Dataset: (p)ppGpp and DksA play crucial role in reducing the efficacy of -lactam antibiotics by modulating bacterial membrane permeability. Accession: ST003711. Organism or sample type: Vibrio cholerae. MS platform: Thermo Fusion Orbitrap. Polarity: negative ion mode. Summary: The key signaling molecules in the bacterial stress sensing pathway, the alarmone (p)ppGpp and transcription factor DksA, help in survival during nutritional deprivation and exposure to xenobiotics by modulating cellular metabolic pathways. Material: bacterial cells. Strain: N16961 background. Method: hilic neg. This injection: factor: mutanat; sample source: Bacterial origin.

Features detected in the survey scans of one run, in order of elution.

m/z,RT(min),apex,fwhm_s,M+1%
125.0355,11.09,1.3e4,352,-
272.9697,11.09,5.2e3,212,-
506.8054,11.12,7.3e3,246,-
145.0505,11.12,6.0e3,60,-
167.0712,11.12,5.3e3,14,-
133.9496,11.12,4.9e3,19,-
590.7491,11.12,4.8e3,28,-
339.2002,11.15,5.9e3,301,-
346.9283,11.15,4.9e3,101,-
83.0249,11.18,3.6e4,57,-
474.9408,11.18,5.0e3,71,-
205.1598,11.21,7.0e3,221,-
123.0562,11.21,6.0e3,67,-
89.0242,11.24,5.7e4,57,-
98.9667,11.27,4.7e4,11,-
191.0197,11.27,5.5e3,9,-
482.7609,11.27,5.3e3,140,-
352.2131,11.27,4.9e3,53,-
155.0712,11.29,5.9e3,91,-
121.0405,11.29,5.0e3,131,-
604.7827,11.38,5.1e3,85,-
143.0712,11.41,3.6e4,269,-
134.8945,11.41,3.1e4,353,-
375.2755,11.41,5.8e3,114,-
129.0304,11.41,5.2e3,50,-
161.9445,11.41,5.1e3,163,-
153.0304,11.44,6.4e3,165,-
136.9414,11.44,5.0e3,69,-
135.0310,11.47,5.7e3,50,-
127.0011,11.50,4.0e4,7,-
129.0556,11.50,4.0e4,62,-
90.9356,11.50,6.3e3,403,-
157.0518,11.50,5.0e3,25,-
336.9712,11.56,5.1e3,46,-
107.0249,11.59,8.6e3,121,-
142.0508,11.59,8.3e3,21,-
630.8198,11.59,5.1e3,32,-
382.8865,11.62,5.4e3,76,-
215.0328,11.62,5.1e3,163,-
572.7765,11.62,4.8e3,20,-
127.0011,11.68,3.9e4,23,-
136.0515,11.68,8.0e3,214,-
400.7578,11.68,5.3e3,66,-
420.7213,11.68,5.1e3,131,-
98.9667,11.74,4.8e4,16,-
129.0192,11.77,5.5e3,161,-
135.0310,11.77,5.1e3,39,-
468.8678,11.80,6.2e3,268,-
468.7922,11.80,6.1e3,239,-
177.0920,11.86,4.8e3,73,-
157.0869,11.89,3.6e4,129,-
572.8605,11.89,9.0e3,255,-
94.0296,11.89,5.4e3,62,-
124.0515,11.89,4.9e3,135,-
98.9667,12.01,5.4e4,16,-
148.0515,12.01,6.9e3,209,-
492.8555,12.01,5.0e3,92,-
129.0555,12.04,3.8e4,16,-
312.9269,12.07,5.6e3,85,-
380.8895,12.07,5.3e3,55,-
514.8186,12.12,5.6e3,83,-
127.0011,12.15,4.3e4,19,-
129.0555,12.15,3.3e4,7,-
173.5498,12.15,5.9e3,21,-
141.0304,12.15,5.6e3,117,-
151.0512,12.15,5.2e3,165,-
159.1025,12.21,8.6e3,147,-
484.8418,12.21,6.5e3,193,-
476.8627,12.21,4.8e3,44,-
151.0610,12.24,8.7e3,414,-
108.0201,12.24,6.0e3,156,-
624.7463,12.24,5.7e3,336,-
98.9667,12.27,5.2e4,14,-
148.0614,12.27,6.9e3,43,-
223.0824,12.30,6.7e3,143,-
80.9166,12.33,6.8e3,43,-
132.0565,12.33,5.7e3,60,-
238.8011,12.33,4.8e3,121,-
127.0011,12.36,4.3e4,19,-
564.7900,12.36,9.8e3,115,-
152.0464,12.39,6.0e3,158,-
295.2029,12.39,5.2e3,60,-
408.7710,12.42,5.7e3,204,-
143.0712,12.45,3.8e4,32,-
306.8353,12.48,5.9e3,66,-
129.0555,12.51,3.6e4,21,-
378.8647,12.54,5.4e3,154,-
566.7694,12.54,5.0e3,21,-
376.9638,12.54,4.8e3,137,-
432.8155,12.57,7.4e3,197,-
98.9667,12.66,4.6e4,11,-
502.7244,12.66,5.3e3,101,-
102.9566,12.66,5.1e3,128,-
180.8400,12.69,7.9e3,167,-
171.8742,12.69,7.7e3,136,-
164.0208,12.69,5.8e3,130,-
354.8411,12.69,4.9e3,12,-
129.0555,12.71,3.7e4,27,9
490.7741,12.71,6.7e3,74,-
115.0399,12.74,4.1e4,122,-
127.0011,12.74,3.9e4,12,-
388.9129,12.77,6.9e3,87,-
130.9571,12.80,5.6e3,156,-
139.0511,12.83,6.0e3,23,-
125.8995,12.83,4.8e3,25,-
346.9284,12.83,4.8e3,67,-
98.9667,12.86,5.0e4,25,-
320.7469,12.86,5.0e3,147,-
89.0242,12.98,6.0e4,101,-
372.8127,12.98,5.8e3,273,-
482.8442,13.01,9.0e3,127,-
143.9784,13.01,5.4e3,16,-
294.9032,13.04,5.2e4,701,-
476.8625,13.10,4.9e3,11,-
74.0246,13.13,1.2e4,744,-
99.0086,13.19,8.9e3,232,-
130.0409,13.21,5.0e3,50,-
83.0249,13.24,4.0e4,113,-
123.0198,13.24,7.7e3,66,-
138.0307,13.24,5.0e3,108,-
134.0471,13.27,3.6e4,58,-
312.9327,13.27,7.0e3,231,-
238.8011,13.27,6.1e3,75,-
157.0869,13.31,3.8e4,158,11
448.8468,13.31,7.0e3,198,-
135.0310,13.31,4.9e3,51,-
98.9667,13.34,4.9e4,14,-
129.0556,13.34,3.6e4,25,-
155.0461,13.34,6.0e3,60,-
664.7650,13.34,4.9e3,16,-
522.7794,13.34,4.9e3,48,-
346.8460,13.37,8.8e3,219,-
124.0514,13.37,4.8e3,18,-
101.0242,13.43,5.5e4,138,-
221.0668,13.43,6.6e3,12,-
99.0198,13.46,5.6e3,309,-
98.9667,13.49,4.7e4,10,-
213.1861,13.49,5.4e3,261,-
360.8227,13.54,1.1e4,448,-
127.0763,13.54,5.6e3,111,-
157.0515,13.57,5.0e3,32,-
348.7863,13.60,5.8e3,44,-
132.9818,13.63,1.2e4,448,-
420.7214,13.63,5.0e3,115,-
98.9667,13.66,5.3e4,14,-
129.0555,13.66,3.6e4,17,-
211.1340,13.66,4.8e3,65,-
490.8574,13.69,1.2e4,440,-
468.8678,13.69,5.3e3,59,-
514.8185,13.69,5.2e3,77,-
114.0559,13.69,4.9e3,56,-
108.9018,13.72,5.8e4,342,-
115.0399,13.72,3.8e4,7,-
169.0869,13.72,6.1e3,379,-
157.9941,13.74,5.5e4,610,-
134.0471,13.77,3.2e4,16,-
408.9116,13.77,1.3e4,563,-
410.9100,13.77,4.8e3,82,-
588.7513,13.80,6.1e3,247,-
352.2132,13.80,5.4e3,48,-
98.9667,13.83,4.8e4,7,-
83.0249,13.83,3.3e4,10,-
141.0304,13.86,5.1e3,70,-
127.0011,13.92,3.9e4,14,-
199.0976,13.92,5.0e3,101,-
566.7877,13.95,7.7e3,242,-
254.8907,13.95,5.6e3,336,-
98.9667,14.01,5.2e4,14,-
116.9723,14.07,5.7e4,59,-
115.0399,14.07,4.5e4,45,-
120.0565,14.07,5.1e3,15,-
129.0556,14.10,4.1e4,28,-
101.0242,14.15,5.6e4,66,-
83.0249,14.15,3.7e4,101,-
134.0471,14.15,3.6e4,66,-
218.0065,14.15,1.1e4,354,-
370.8334,14.18,1.6e4,682,-
312.1724,14.18,5.2e3,37,-
98.9667,14.20,4.9e4,21,-
556.8866,14.23,5.0e3,82,-
127.0011,14.29,3.8e4,26,-
135.0310,14.38,5.6e3,44,-
223.0200,14.38,5.4e3,119,-
590.8142,14.38,5.1e3,129,-
295.9066,14.38,4.8e3,41,-
174.9924,14.41,3.8e4,391,-
286.8901,14.41,2.0e4,641,-
94.0296,14.41,5.7e3,137,-
400.7579,14.41,5.6e3,82,-
434.8649,14.41,5.2e3,23,-
173.0818,14.47,5.5e3,95,-
150.9479,14.53,7.9e3,18,-
143.0210,14.56,6.6e3,82,-
172.1059,14.56,5.0e3,93,-
127.0399,14.65,6.2e3,185,-
125.8996,14.73,5.0e3,47,-
426.8005,14.73,5.0e3,18,-
75.0086,14.76,4.2e4,296,-
270.2158,14.79,4.8e3,222,-
234.9759,14.82,1.3e4,699,-
130.9571,14.82,6.6e3,53,-
362.8908,14.82,5.0e3,63,-
202.9874,14.85,1.3e4,411,-
115.0399,14.88,4.2e4,45,-
128.9594,14.88,6.4e3,31,-
466.8129,14.91,1.5e4,563,-
492.8369,14.91,5.9e3,368,-
127.0011,14.94,3.8e4,38,-
102.0195,14.94,1.1e4,21,-
98.9667,14.97,5.3e4,49,-
194.9058,15.03,5.2e3,40,-
158.0902,15.06,5.6e3,159,-
262.8456,15.08,1.1e4,751,-
372.8312,15.08,4.8e3,121,-
622.7493,15.11,5.9e3,47,-
392.8803,15.14,2.6e4,668,-
272.9697,15.14,6.9e3,42,-
388.9129,15.14,6.4e3,98,-
378.8646,15.14,5.4e3,136,-
145.0504,15.17,6.9e3,91,-
116.9723,15.20,6.0e4,68,-
129.0556,15.20,4.0e4,37,-
157.0869,15.20,3.8e4,31,-
346.9283,15.20,4.9e3,28,-
320.7469,15.23,4.9e3,21,-
134.0471,15.29,3.7e4,65,-
532.8420,15.29,5.2e3,50,-
330.8981,15.32,5.2e3,84,-
322.8016,15.32,5.1e3,56,-
101.0242,15.35,5.5e4,56,6
115.0399,15.35,4.3e4,47,-
98.0246,15.35,3.3e4,305,-
336.9712,15.35,5.6e3,145,-
240.7982,15.35,5.0e3,354,-
476.8629,15.38,5.3e3,38,-
534.8481,15.40,5.6e3,30,-
221.9706,15.40,5.1e3,70,-
98.9667,15.43,4.8e4,18,-
280.8876,15.43,7.2e3,173,-
428.8569,15.43,5.5e3,135,-
336.8880,15.46,4.9e3,149,-
129.0555,15.49,4.2e4,12,10
116.0351,15.52,1.6e4,606,-
127.0011,15.55,3.3e4,9,-
167.0713,15.55,4.8e3,115,-
458.9096,15.55,4.8e3,127,-
135.8946,15.58,5.8e3,147,-
387.2755,15.58,4.8e3,72,-
129.0556,15.64,3.7e4,23,-
522.7794,15.64,5.2e3,17,-
127.0011,15.67,3.6e4,16,-
98.9667,15.69,4.7e4,17,-
306.8535,15.69,4.9e3,105,-
171.1026,15.72,3.9e4,230,-
123.0279,15.78,7.5e3,40,-
121.0390,15.81,5.8e3,56,-
330.8982,15.81,5.0e3,45,-
157.0869,15.84,4.0e4,23,-
588.8346,15.84,7.8e3,172,-
201.0255,15.90,4.7e4,478,-
143.0712,15.90,3.8e4,23,-
134.8945,15.90,2.8e4,68,-
176.9359,15.90,5.1e3,217,-
116.9723,15.99,5.3e4,12,-
98.9667,15.99,4.6e4,12,-
127.0011,15.99,3.7e4,16,-
328.9007,15.99,8.8e3,135,-
232.8374,15.99,5.0e3,28,-
420.7214,15.99,4.8e3,156,-
143.9784,16.01,6.1e3,110,-
136.9414,16.01,4.9e3,16,-
129.0556,16.04,4.2e4,17,-
135.0310,16.10,5.3e3,23,-
238.8011,16.10,5.0e3,114,-
116.9723,16.13,5.2e4,16,-
211.1340,16.13,4.9e3,23,-
299.0066,16.13,4.8e3,81,-
113.0606,16.16,5.6e3,105,-
326.1109,16.16,5.0e3,84,-
98.9667,16.19,4.9e4,8,-
432.8155,16.19,5.4e3,79,-
134.0471,16.22,3.5e4,44,-
98.0246,16.24,3.4e4,44,-
127.0011,16.30,3.6e4,14,-
426.8779,16.33,5.0e3,16,-
129.0555,16.39,4.3e4,11,-
157.0869,16.39,3.6e4,31,-
83.0249,16.42,3.1e4,21,-
94.0296,16.42,5.0e3,44,-
144.0664,16.45,5.8e3,151,-
132.0202,16.45,4.8e3,144,-
101.0242,16.48,5.6e4,74,-
127.0011,16.48,3.3e4,16,-
98.9667,16.51,4.8e4,9,-
296.9013,16.51,1.2e4,655,-
211.1340,16.51,4.9e3,21,-
129.0555,16.54,4.2e4,23,-
458.9097,16.54,4.9e3,38,-
116.9723,16.57,5.7e4,55,-
176.9810,16.57,5.3e3,296,-
83.0249,16.60,3.1e4,12,-
202.0263,16.60,8.4e3,328,-
670.8377,16.60,5.3e3,201,-
506.8887,16.63,7.7e3,147,-
87.0086,16.66,1.7e4,490,-
143.0712,16.71,3.9e4,47,-
394.8784,16.71,9.2e3,235,-
155.0461,16.71,5.3e3,202,-
163.0399,16.74,6.0e3,172,-
212.8741,16.74,4.9e3,70,-
229.0018,16.77,7.4e3,11,-
159.9922,16.77,6.4e3,140,-
306.8535,16.77,5.8e3,67,-
524.7715,16.77,5.5e3,28,-
127.0011,16.80,3.6e4,16,-
115.0399,16.83,4.1e4,61,-
201.0255,16.89,5.2e4,191,-
111.0086,16.89,5.4e3,274,-
129.0556,16.92,4.1e4,23,8
203.0230,16.92,9.3e3,379,-
173.0818,16.92,5.4e3,60,-
232.8375,16.92,5.3e3,81,-
127.0011,16.95,3.2e4,9,-
134.9444,16.95,7.4e3,18,-
123.0086,16.95,5.8e3,101,-
412.9574,16.98,8.0e3,242,-
88.0038,17.01,8.2e3,155,-
98.9667,17.04,5.3e4,26,-
213.1496,17.04,6.3e3,201,-
98.0246,17.07,3.5e4,58,-
236.9714,17.07,5.5e3,49,-
135.8946,17.07,5.4e3,119,-
138.0307,17.07,5.1e3,21,-
134.0471,17.10,3.6e4,39,-
127.0011,17.15,3.5e4,21,-
136.9910,17.15,7.5e3,218,-
221.1503,17.15,6.1e3,49,-
174.9924,17.18,3.7e4,202,-
115.0399,17.27,4.0e4,14,-
116.9723,17.30,5.2e4,9,-
230.9235,17.36,7.6e3,76,-
98.9667,17.39,4.7e4,14,-
194.9556,17.39,5.7e3,16,-
129.0192,17.39,5.5e3,209,-
223.0200,17.42,5.1e3,51,-
134.8945,17.45,3.2e4,102,-
192.9586,17.45,1.4e4,439,-
640.7205,17.45,5.4e3,60,-
127.0763,17.48,5.6e3,121,-
185.1183,17.53,1.6e4,756,-
98.9667,17.59,4.6e4,53,-
157.0869,17.59,3.9e4,90,-
354.8202,17.62,5.0e3,95,-
116.9723,17.65,5.0e4,14,-
662.7673,17.65,4.8e3,49,-
291.0275,17.68,8.8e3,280,-
132.0301,17.71,4.8e3,100,-
134.9444,17.74,6.6e3,61,-
312.9269,17.80,5.3e3,142,-
240.9164,17.83,8.9e3,278,-
112.9991,17.83,6.4e3,56,-
116.9723,17.86,4.7e4,7,-
134.0471,17.86,3.7e4,39,-
185.0819,17.86,7.7e3,26,-
295.2029,17.86,5.0e3,18,-
372.8126,17.89,5.3e3,26,-
115.0399,17.94,4.3e4,40,-
130.0508,17.94,6.8e3,44,-
272.9697,17.94,6.2e3,81,-
129.0556,17.97,4.1e4,25,-
254.9680,17.97,1.9e4,694,-
290.9358,18.00,5.5e3,125,-
468.8679,18.00,5.3e3,116,-
115.0399,18.03,4.5e4,10,7
172.1059,18.03,5.4e3,106,-
378.8646,18.09,5.5e3,102,-
127.0011,18.12,3.3e4,12,-
134.8945,18.12,3.3e4,21,-
85.0041,18.15,1.0e4,51,-
173.9574,18.15,4.8e3,51,-
157.0869,18.18,3.3e4,10,-
173.1182,18.18,5.2e3,139,-
103.0035,18.21,6.4e3,179,-
221.0667,18.21,5.7e3,352,-
220.1469,18.24,2.8e4,179,-
72.9929,18.26,1.6e4,237,-
136.0402,18.26,8.0e3,56,-
241.1810,18.26,6.4e3,181,-
336.7783,18.26,5.4e3,121,-
664.7648,18.26,5.0e3,75,-
330.8982,18.29,5.5e3,135,-
183.1026,18.29,5.3e3,256,-
98.0246,18.35,3.8e4,123,-
117.0192,18.35,1.7e4,338,-
151.0512,18.38,5.9e3,86,-
386.8649,18.41,9.8e3,478,-
134.9444,18.41,6.4e3,11,-
143.0712,18.44,4.2e4,109,-
129.0192,18.44,5.6e3,102,-
150.9479,18.44,5.2e3,37,-
